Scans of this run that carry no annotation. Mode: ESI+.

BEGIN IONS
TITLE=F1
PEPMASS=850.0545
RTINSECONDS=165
807.993 999
808.993 330
563.964 254
808.068 249
809.975 249
274.979 238
275.996 223
460.998 223
689.051 213
517.938 208
489.862 198
516.020 198
472.952 193
501.404 193
654.416 193
324.916 188
371.979 183
431.149 183
END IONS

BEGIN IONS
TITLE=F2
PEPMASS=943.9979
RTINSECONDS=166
943.993 999
902.019 358
678.035 314
885.001 308
228.116 296
499.103 296
498.991 284
767.322 284
151.972 271
498.516 271
330.052 253
463.934 253
211.064 247
816.599 240
901.977 234
377.987 228
171.092 222
230.023 222
END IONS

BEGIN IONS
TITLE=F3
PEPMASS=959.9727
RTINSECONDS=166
958.018 999
503.224 500
498.996 407
780.800 324
489.959 314
901.998 314
451.488 305
819.611 305
825.970 305
932.776 305
498.485 296
354.898 287
261.018 278
495.135 278
657.949 240
756.719 231
767.692 222
818.973 204
END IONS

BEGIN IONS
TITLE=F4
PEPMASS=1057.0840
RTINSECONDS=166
943.990 999
136.074 425
944.988 356
751.827 344
943.854 281
154.074 276
943.212 224
814.848 218
945.597 212
554.532 207
673.725 195
692.770 195
794.445 195
546.021 190
89.950 184
497.037 184
595.531 184
450.803 178
END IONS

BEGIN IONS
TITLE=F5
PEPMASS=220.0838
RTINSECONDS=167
175.061 999
162.038 652
205.095 652
190.077 505
119.046 494
132.047 484
105.049 463
150.069 463
117.048 452
162.967 400
137.040 389
202.074 389
98.955 368
147.975 368
197.995 368
119.031 347
159.068 347
178.074 347
END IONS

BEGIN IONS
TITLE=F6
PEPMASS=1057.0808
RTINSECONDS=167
943.978 999
136.074 824
945.005 340
677.947 247
944.117 238
943.022 223
939.401 218
880.636 213
252.867 204
812.969 199
520.764 194
593.808 194
850.163 184
943.560 175
794.131 170
1039.951 155
657.316 145
648.837 141
END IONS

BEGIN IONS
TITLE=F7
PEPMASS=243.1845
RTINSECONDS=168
102.092 999
123.121 497
101.983 320
114.089 230
150.064 224
121.954 214
154.070 203
58.000 187
136.989 187
125.119 176
138.000 91
103.875 69
176.061 64
94.062 53
END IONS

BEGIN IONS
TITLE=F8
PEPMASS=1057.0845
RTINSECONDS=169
943.974 999
136.074 401
137.079 384
944.985 331
660.984 231
155.077 205
242.063 196
669.032 192
764.183 192
946.013 192
680.634 183
789.981 183
114.093 179
1038.582 179
830.031 166
1015.037 166
554.761 161
1025.482 148
END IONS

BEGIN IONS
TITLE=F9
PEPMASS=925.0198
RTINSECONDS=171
922.009 999
923.007 314
789.985 134
677.975 112
451.943 60
565.959 58
657.967 42
433.934 38
454.929 35
260.954 31
453.951 30
236.958 27
922.146 27
245.939 26
678.970 26
790.991 25
321.932 25
675.970 24
END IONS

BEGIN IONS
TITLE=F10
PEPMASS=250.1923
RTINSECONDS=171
116.106 999
145.047 510
202.105 389
106.051 308
168.941 282
109.100 257
166.980 252
126.855 247
142.123 242
123.117 227
172.106 227
56.936 222
184.162 217
132.029 207
103.088 202
194.924 202
199.069 166
130.131 156
END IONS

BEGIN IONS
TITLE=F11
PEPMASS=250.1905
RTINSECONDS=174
123.117 999
116.108 637
102.091 500
114.008 293
117.872 264
117.106 258
128.102 258
101.023 224
220.078 224
101.991 212
121.098 212
202.110 212
110.939 207
103.102 201
70.024 195
142.117 195
165.971 195
234.946 184
END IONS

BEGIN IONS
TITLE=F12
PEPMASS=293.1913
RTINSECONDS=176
145.047 999
202.109 848
102.093 668
128.104 458
64.999 288
198.929 244
95.086 219
102.066 219
124.122 214
203.107 214
153.049 205
160.130 205
123.116 200
103.093 190
105.069 175
178.922 175
142.129 166
221.045 151
END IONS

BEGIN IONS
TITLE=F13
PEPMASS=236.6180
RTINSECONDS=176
164.094 999
190.080 235
105.067 212
120.042 207
171.089 203
182.013 189
104.958 166
136.029 147
144.060 129
234.973 74
234.945 51
END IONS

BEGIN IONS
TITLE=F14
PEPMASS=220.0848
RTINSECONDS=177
159.067 999
177.063 440
175.067 375
132.061 363
135.056 321
164.860 309
165.036 297
107.055 291
119.050 291
178.062 280
130.999 274
201.037 268
135.031 262
185.048 250
105.043 238
160.050 238
117.045 232
157.043 226
END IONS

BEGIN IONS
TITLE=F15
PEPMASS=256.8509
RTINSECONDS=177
102.092 999
123.117 564
202.106 544
128.111 322
145.050 262
216.945 254
239.935 250
78.113 230
151.102 218
201.915 197
95.088 189
185.016 189
99.048 181
103.096 181
108.096 177
124.119 173
184.110 173
101.021 169
END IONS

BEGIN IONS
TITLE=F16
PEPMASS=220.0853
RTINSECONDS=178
159.066 999
105.047 644
160.053 577
192.089 443
130.039 422
175.061 410
157.049 397
118.055 360
150.064 343
132.055 297
117.047 293
136.054 289
165.065 289
185.046 276
158.053 272
131.044 263
191.080 242
134.046 234
END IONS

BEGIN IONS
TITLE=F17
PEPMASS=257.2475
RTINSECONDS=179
123.115 999
145.052 955
102.091 843
171.108 810
152.036 599
183.037 577
136.978 533
216.933 522
202.109 511
203.116 511
199.139 477
228.131 477
107.124 466
182.989 444
234.939 444
225.036 389
123.137 366
221.151 344
END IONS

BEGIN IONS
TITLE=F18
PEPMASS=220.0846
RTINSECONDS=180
192.095 999
105.043 855
212.057 549
164.062 486
173.087 486
130.040 468
185.049 468
133.053 459
160.048 459
183.069 432
159.068 423
134.938 414
154.042 414
191.080 414
168.075 405
121.048 396
220.087 396
106.037 378
END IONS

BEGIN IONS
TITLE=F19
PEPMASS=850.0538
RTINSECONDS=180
807.997 999
808.999 274
245.940 188
480.188 188
432.957 176
620.426 176
390.003 169
460.981 150
563.945 150
451.956 146
543.976 146
687.646 146
370.943 143
432.787 143
309.158 139
299.930 135
370.077 135
383.432 135
END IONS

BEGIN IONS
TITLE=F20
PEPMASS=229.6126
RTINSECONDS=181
150.078 999
121.066 128
118.066 121
151.079 111
135.066 105
94.038 92
103.056 81
122.064 66
108.045 66
121.083 62
120.054 62
117.059 55
119.071 55
119.035 54
133.061 53
107.053 48
136.070 48
83.976 45
END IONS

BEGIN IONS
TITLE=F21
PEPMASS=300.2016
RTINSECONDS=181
145.052 999
216.124 873
245.150 730
202.109 688
217.127 688
143.093 676
159.071 592
248.177 395
115.038 347
99.046 335
156.102 329
146.875 323
103.961 317
146.053 317
102.092 311
200.146 311
108.096 305
99.072 299
END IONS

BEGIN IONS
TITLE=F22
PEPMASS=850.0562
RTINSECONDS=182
808.000 999
808.988 170
175.992 153
563.948 153
214.125 145
107.970 142
416.916 139
565.965 136
228.911 133
347.981 133
566.737 131
451.975 128
686.937 128
573.774 122
808.153 122
743.957 119
801.000 119
359.939 116
END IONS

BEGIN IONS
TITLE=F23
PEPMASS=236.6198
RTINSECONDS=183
164.093 999
163.081 260
162.078 212
133.065 190
118.068 187
146.998 179
150.099 179
198.923 176
142.058 172
118.045 168
177.135 168
145.053 161
120.041 157
148.057 154
98.864 150
165.098 143
105.072 139
148.076 135
END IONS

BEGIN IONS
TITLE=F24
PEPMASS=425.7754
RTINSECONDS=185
184.133 999
202.106 759
123.115 497
245.157 358
324.212 353
143.106 323
285.175 284
156.104 270
153.029 249
297.698 244
124.119 240
144.069 231
58.913 222
323.237 218
331.217 218
99.042 205
406.296 201
162.078 196
END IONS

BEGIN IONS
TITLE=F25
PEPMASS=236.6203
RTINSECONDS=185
164.093 999
165.096 201
150.092 160
118.064 157
135.070 146
121.067 127
124.988 93
96.050 82
106.065 78
123.081 76
120.041 72
91.055 68
125.012 68
172.085 68
198.928 67
45.048 65
133.063 65
128.062 64
END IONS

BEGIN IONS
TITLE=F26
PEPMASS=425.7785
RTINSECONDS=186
202.107 999
145.052 836
203.109 628
285.198 478
143.097 408
199.004 402
169.034 364
297.693 364
284.180 352
163.992 346
123.117 333
95.087 314
162.077 308
285.173 308
245.150 295
99.042 283
146.054 283
228.119 283
END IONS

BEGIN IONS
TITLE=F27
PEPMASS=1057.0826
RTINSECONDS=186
943.994 999
136.075 496
944.990 423
842.803 390
946.007 324
870.730 311
147.003 304
719.723 298
470.917 291
944.999 284
476.097 265
182.932 251
510.806 251
788.661 232
213.142 218
943.869 218
762.462 212
769.993 205
END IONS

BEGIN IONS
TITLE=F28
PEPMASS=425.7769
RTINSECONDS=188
202.106 999
143.094 559
123.117 537
284.685 462
166.160 424
92.065 301
97.979 295
145.045 290
184.130 285
203.108 252
328.239 247
289.059 242
115.067 236
350.830 236
162.074 231
101.065 220
265.160 220
167.176 215
END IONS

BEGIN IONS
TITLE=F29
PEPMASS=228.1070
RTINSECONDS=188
164.094 999
121.053 211
133.063 129
147.061 129
101.945 125
118.045 112
105.070 110
135.086 108
149.079 108
181.058 108
120.952 103
120.057 101
152.030 97
116.051 95
134.074 95
136.087 95
151.073 95
154.070 95
END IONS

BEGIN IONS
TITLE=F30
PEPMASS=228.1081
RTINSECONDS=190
164.092 999
135.079 187
165.093 185
155.057 149
120.043 147
149.071 134
133.063 131
136.079 129
115.961 116
108.061 113
131.050 111
120.062 109
108.042 102
156.087 100
91.050 96
94.038 96
216.098 96
134.079 91
END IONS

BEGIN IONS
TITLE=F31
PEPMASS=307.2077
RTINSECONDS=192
116.107 999
202.109 875
145.049 786
216.125 608
115.040 418
123.118 418
102.090 368
48.909 279
178.100 236
103.094 232
228.125 221
144.064 213
146.051 205
139.825 194
200.146 186
95.085 182
165.103 182
155.139 178
END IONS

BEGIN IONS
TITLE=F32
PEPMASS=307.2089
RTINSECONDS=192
202.107 999
116.108 852
123.116 828
200.152 390
258.165 266
100.053 252
159.065 247
165.108 247
203.108 243
156.924 214
95.083 209
145.009 209
202.068 209
126.052 205
243.829 205
216.901 200
115.040 190
142.121 190
END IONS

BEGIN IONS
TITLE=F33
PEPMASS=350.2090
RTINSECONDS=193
202.109 999
102.093 544
159.064 322
101.026 297
123.117 297
115.036 286
145.051 276
216.124 269
203.113 254
121.100 183
143.095 175
140.145 161
217.124 161
217.857 154
85.096 150
245.878 150
324.227 150
145.089 143
END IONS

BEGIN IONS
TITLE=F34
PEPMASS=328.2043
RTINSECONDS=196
202.109 999
216.123 756
144.100 679
143.096 666
217.126 666
146.056 628
142.122 589
220.113 589
123.119 563
242.135 563
133.954 551
145.044 538
149.066 525
108.098 512
284.895 512
159.070 500
99.040 410
230.128 384
END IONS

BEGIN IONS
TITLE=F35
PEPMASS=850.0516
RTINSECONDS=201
807.997 999
810.005 413
318.995 310
809.024 310
319.948 287
140.076 264
675.948 258
454.686 247
543.953 247
583.960 241
245.928 235
471.950 230
794.551 230
185.100 224
454.385 224
638.933 224
678.958 224
501.034 212
END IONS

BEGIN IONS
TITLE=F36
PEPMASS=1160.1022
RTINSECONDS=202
239.090 999
240.089 175
241.073 165
239.125 144
87.027 101
173.024 94
474.409 89
603.807 86
187.973 81
864.914 76
108.075 74
129.985 74
721.031 72
595.885 69
126.049 67
225.066 67
241.825 67
796.679 67
END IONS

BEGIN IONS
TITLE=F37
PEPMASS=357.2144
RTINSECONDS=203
202.107 999
143.094 633
216.125 621
159.064 464
115.041 460
95.089 352
145.050 352
123.117 349
184.132 320
160.071 277
194.912 194
217.130 190
145.084 172
127.057 162
227.056 162
206.128 158
250.156 158
99.044 155
END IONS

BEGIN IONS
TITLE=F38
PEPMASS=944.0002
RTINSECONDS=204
943.988 999
374.100 462
707.823 431
300.899 356
438.878 348
482.227 340
509.894 340
923.003 340
902.027 333
375.059 325
507.507 318
489.500 310
258.139 303
443.728 288
790.960 280
903.055 280
720.064 272
831.241 265
END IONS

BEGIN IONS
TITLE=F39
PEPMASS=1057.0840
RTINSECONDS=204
137.075 999
943.989 979
944.986 779
92.905 549
526.498 539
114.108 519
597.534 440
866.969 440
490.390 430
139.040 420
246.996 390
460.788 390
136.072 340
589.673 340
715.766 300
774.162 290
577.356 280
685.789 270
END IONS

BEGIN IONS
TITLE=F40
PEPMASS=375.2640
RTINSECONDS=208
116.069 999
256.941 563
59.984 500
50.078 463
141.089 454
286.166 436
158.120 418
125.113 409
145.057 409
169.018 409
264.927 409
144.971 390
100.077 381
216.125 381
204.116 372
214.044 372
159.123 345
267.916 345
END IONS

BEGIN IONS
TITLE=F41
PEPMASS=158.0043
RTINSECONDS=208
128.946 999
117.061 956
100.075 782
116.975 717
END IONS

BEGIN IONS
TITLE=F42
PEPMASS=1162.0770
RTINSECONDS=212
241.069 999
181.050 152
159.073 146
878.972 139
129.999 130
777.977 130
239.084 128
243.071 125
158.000 123
242.074 123
891.300 123
775.775 120
782.686 112
672.310 109
714.739 109
763.750 107
314.161 101
535.892 101
END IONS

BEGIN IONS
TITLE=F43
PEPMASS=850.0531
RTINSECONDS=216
808.001 999
675.976 402
809.004 358
694.039 173
809.454 170
543.990 162
558.800 162
560.349 147
808.107 147
523.935 144
806.620 136
285.177 133
635.964 133
769.336 133
326.924 129
548.106 129
497.827 125
695.970 125
END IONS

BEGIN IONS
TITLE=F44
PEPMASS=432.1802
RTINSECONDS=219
258.042 999
272.057 343
259.045 272
255.071 261
299.079 227
316.084 188
432.179 177
345.110 167
225.061 150
260.040 134
300.082 88
111.093 88
273.063 82
240.082 79
230.010 74
226.061 73
286.069 66
302.068 62
END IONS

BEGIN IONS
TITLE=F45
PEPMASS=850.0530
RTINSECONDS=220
807.999 999
809.006 715
809.014 618
648.326 465
622.882 395
217.077 354
496.940 333
328.957 326
602.795 319
436.946 312
388.982 305
389.979 298
230.933 291
391.967 284
552.799 270
92.030 264
451.979 257
813.259 257
END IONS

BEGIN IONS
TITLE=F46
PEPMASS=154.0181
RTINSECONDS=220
154.018 999
116.932 376
46.058 279
END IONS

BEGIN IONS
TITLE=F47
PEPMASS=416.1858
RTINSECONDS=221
113.108 999
141.137 628
387.144 620
258.044 523
114.111 442
299.083 312
255.072 308
142.142 297
206.091 286
98.084 279
211.047 275
111.091 267
244.021 267
270.028 267
388.146 245
117.067 230
243.033 219
140.129 212
END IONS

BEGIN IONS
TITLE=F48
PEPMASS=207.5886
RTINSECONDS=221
154.067 999
127.055 963
184.024 892
179.076 874
96.893 856
152.054 856
167.068 803
100.955 785
141.880 785
113.104 767
198.039 767
60.908 731
180.079 714
185.029 696
169.083 678
172.036 589
197.027 571
140.954 518
END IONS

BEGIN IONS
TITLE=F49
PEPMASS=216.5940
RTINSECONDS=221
179.074 999
184.032 885
211.052 785
109.006 771
166.058 757
178.066 742
167.072 728
180.079 728
142.050 714
168.080 685
169.205 657
199.027 657
117.108 642
137.052 614
95.082 599
112.106 599
206.094 599
173.085 528
END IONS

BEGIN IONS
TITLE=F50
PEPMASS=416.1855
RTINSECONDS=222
416.181 999
113.108 696
141.136 551
225.060 497
299.075 475
258.042 461
259.047 336
388.150 311
212.054 309
387.143 309
139.125 254
316.084 246
298.083 227
111.092 210
199.043 207
260.031 207
142.145 205
286.070 194
END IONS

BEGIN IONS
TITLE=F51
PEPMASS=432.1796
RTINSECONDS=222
225.063 999
258.046 901
345.115 519
259.045 431
180.897 328
316.081 289
328.091 289
207.104 269
127.086 264
318.078 264
123.115 260
274.052 260
299.075 260
102.088 255
229.040 250
239.081 245
111.083 240
113.110 225
END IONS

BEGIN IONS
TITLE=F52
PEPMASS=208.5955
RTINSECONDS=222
185.031 999
113.107 597
198.036 553
184.075 390
186.008 364
180.082 358
114.059 333
173.029 333
133.104 327
168.072 327
141.056 314
167.068 314
206.099 314
161.831 302
111.098 295
133.932 295
154.060 295
179.072 295
END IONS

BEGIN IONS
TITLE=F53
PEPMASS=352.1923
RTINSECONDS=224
142.124 999
352.194 559
143.126 247
94.083 175
258.033 173
99.058 167
172.114 167
123.112 144
105.924 118
295.206 118
230.896 116
96.113 113
107.968 113
124.115 108
195.001 108
239.941 108
109.092 106
83.898 103
END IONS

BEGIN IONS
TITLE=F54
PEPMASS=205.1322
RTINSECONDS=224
185.026 999
98.084 738
186.034 663
166.978 588
168.920 486
199.036 476
153.051 458
167.076 430
193.099 401
114.125 392
144.079 373
113.104 364
158.098 345
180.081 345
112.914 308
198.036 140
166.068 121
END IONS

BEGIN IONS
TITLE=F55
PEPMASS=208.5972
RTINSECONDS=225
185.030 999
186.035 329
198.038 194
113.109 172
180.080 141
167.073 133
179.073 121
197.031 114
199.045 113
153.058 85
196.022 71
139.052 62
178.064 53
194.064 46
166.065 46
206.097 43
154.066 43
173.029 41
END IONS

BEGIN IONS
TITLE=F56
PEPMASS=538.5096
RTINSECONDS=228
404.461 999
217.943 962
395.473 943
434.872 925
451.499 906
164.919 888
474.123 851
291.188 814
354.875 814
480.480 796
442.479 777
432.480 759
509.907 759
409.190 740
161.047 703
306.863 703
408.079 666
442.940 666
END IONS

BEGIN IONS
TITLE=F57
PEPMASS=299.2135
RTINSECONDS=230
212.144 999
185.123 571
196.115 486
198.128 481
254.190 444
226.155 407
186.095 375
169.082 285
284.173 285
240.174 264
56.936 254
197.113 248
66.882 243
154.069 243
255.097 243
182.090 238
170.101 233
195.004 233
END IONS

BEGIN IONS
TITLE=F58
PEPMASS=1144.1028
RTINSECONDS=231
223.095 999
224.104 401
631.394 209
1086.916 209
727.818 205
192.975 201
944.007 196
485.839 192
285.076 188
218.957 171
741.585 171
538.743 158
120.988 154
535.754 145
789.723 137
238.039 132
313.160 124
761.439 120
END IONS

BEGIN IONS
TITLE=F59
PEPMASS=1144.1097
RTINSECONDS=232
223.093 999
225.075 201
943.980 201
223.132 188
221.074 184
619.949 184
1134.083 184
541.180 180
922.295 180
544.779 172
224.092 164
717.833 164
756.734 164
813.945 164
877.320 164
141.953 156
225.148 156
506.040 151
END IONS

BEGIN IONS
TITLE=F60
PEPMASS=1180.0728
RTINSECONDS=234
259.055 999
260.059 369
943.987 310
292.902 286
679.585 257
261.102 233
215.993 228
112.876 223
163.061 223
557.793 223
755.711 223
845.943 218
945.010 209
804.846 189
471.916 184
599.715 184
761.176 184
232.933 179
END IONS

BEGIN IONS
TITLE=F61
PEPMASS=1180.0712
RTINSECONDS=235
259.059 999
260.067 310
943.993 271
552.743 252
571.703 209
133.991 159
918.564 159
220.099 155
670.789 155
700.434 151
719.023 143
767.692 139
339.204 135
555.723 135
813.253 135
872.658 132
843.832 128
217.083 116
END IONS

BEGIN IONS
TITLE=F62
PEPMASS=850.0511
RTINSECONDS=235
808.003 999
809.026 454
175.995 337
810.026 331
276.979 324
802.217 324
714.877 298
693.991 292
652.930 272
808.113 272
451.941 266
452.910 266
247.951 260
676.004 260
395.952 253
845.642 253
641.971 246
669.485 246
END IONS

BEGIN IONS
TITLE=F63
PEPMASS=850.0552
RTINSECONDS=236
807.992 999
808.983 741
808.990 640
675.974 460
432.952 445
256.762 398
324.923 398
563.973 390
503.304 375
524.732 375
810.021 367
296.904 351
365.912 351
366.814 343
463.201 336
624.815 328
635.954 328
278.917 312
END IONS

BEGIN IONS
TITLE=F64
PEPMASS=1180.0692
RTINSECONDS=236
259.060 999
943.999 338
945.006 262
379.432 252
150.887 232
259.137 222
335.250 222
373.223 217
821.766 217
223.091 212
594.842 207
257.107 202
260.061 202
261.063 202
167.160 197
769.661 197
773.365 192
800.335 187
END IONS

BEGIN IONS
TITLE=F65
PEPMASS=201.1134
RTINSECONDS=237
93.988 999
130.011 923
125.010 525
157.968 517
121.010 500
168.948 500
98.981 398
138.871 390
115.007 372
114.939 356
111.044 347
109.098 262
174.982 229
121.960 186
END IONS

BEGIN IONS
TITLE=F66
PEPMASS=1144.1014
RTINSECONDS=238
223.093 999
943.993 391
224.091 250
946.013 174
683.264 171
313.174 161
133.989 155
762.940 148
898.939 148
721.272 145
225.150 141
351.920 138
934.625 135
937.152 125
204.079 122
485.589 122
868.682 122
802.792 118
END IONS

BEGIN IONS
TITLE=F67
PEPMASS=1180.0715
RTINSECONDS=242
259.058 999
260.059 225
944.992 194
944.005 165
944.069 102
976.919 97
277.039 95
387.801 90
158.962 77
893.244 74
945.983 74
258.904 72
579.104 72
609.199 72
313.146 70
634.775 70
611.815 66
1044.576 66
END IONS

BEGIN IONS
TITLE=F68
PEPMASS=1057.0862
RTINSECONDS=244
943.980 999
136.071 900
962.138 615
943.854 516
392.238 483
492.804 483
714.324 483
871.200 461
992.984 450
359.212 428
114.104 406
686.806 406
1006.678 406
269.168 395
832.309 395
653.698 384
945.016 384
158.963 373
END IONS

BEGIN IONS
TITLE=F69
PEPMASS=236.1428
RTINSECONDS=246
142.123 999
136.051 230
94.056 179
124.114 160
112.931 154
198.928 154
138.051 139
96.025 124
104.859 121
137.054 94
216.936 91
179.092 45
END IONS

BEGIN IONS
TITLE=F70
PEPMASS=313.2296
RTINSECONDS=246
198.127 999
185.121 500
170.099 466
202.104 449
168.085 406
182.088 406
283.905 398
225.156 381
183.102 373
197.024 373
255.158 373
285.191 364
116.147 356
159.103 339
268.201 339
196.118 330
203.095 330
212.144 330
END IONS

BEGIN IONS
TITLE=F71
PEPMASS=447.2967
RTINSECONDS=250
447.293 999
123.110 265
305.164 265
314.860 254
219.924 248
421.871 248
181.929 243
110.937 221
231.005 221
298.236 221
146.119 216
359.249 216
310.173 205
331.217 205
346.030 189
122.064 184
202.113 167
316.221 167
END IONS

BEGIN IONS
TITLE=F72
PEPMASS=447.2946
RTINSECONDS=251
447.289 999
123.119 217
113.138 183
211.938 164
273.792 156
335.038 153
366.167 145
211.032 137
157.123 133
320.148 130
330.222 126
361.248 126
273.719 118
237.156 111
445.280 111
445.331 99
145.043 95
202.869 95
END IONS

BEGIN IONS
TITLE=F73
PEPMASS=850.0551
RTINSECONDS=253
808.003 999
809.003 839
584.956 401
300.930 372
707.489 372
554.030 365
494.852 357
328.982 321
227.936 314
236.957 314
471.959 314
107.964 306
112.015 299
175.987 292
385.980 292
57.082 284
484.016 284
257.851 277
END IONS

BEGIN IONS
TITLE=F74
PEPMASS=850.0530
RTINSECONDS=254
807.996 999
809.008 819
675.972 393
694.159 284
635.994 268
385.160 262
695.066 257
319.920 240
809.055 240
339.949 224
543.936 224
592.034 224
227.917 213
236.957 213
306.995 207
385.437 207
596.731 207
695.990 207
END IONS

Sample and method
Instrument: maXis
Preparation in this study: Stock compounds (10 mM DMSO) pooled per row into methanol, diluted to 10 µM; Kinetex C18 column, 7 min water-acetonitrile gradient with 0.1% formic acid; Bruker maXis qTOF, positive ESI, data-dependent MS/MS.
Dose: 10 µM
Extract: methanol
Run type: standard
Data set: NIH Pharmacologically Active Library
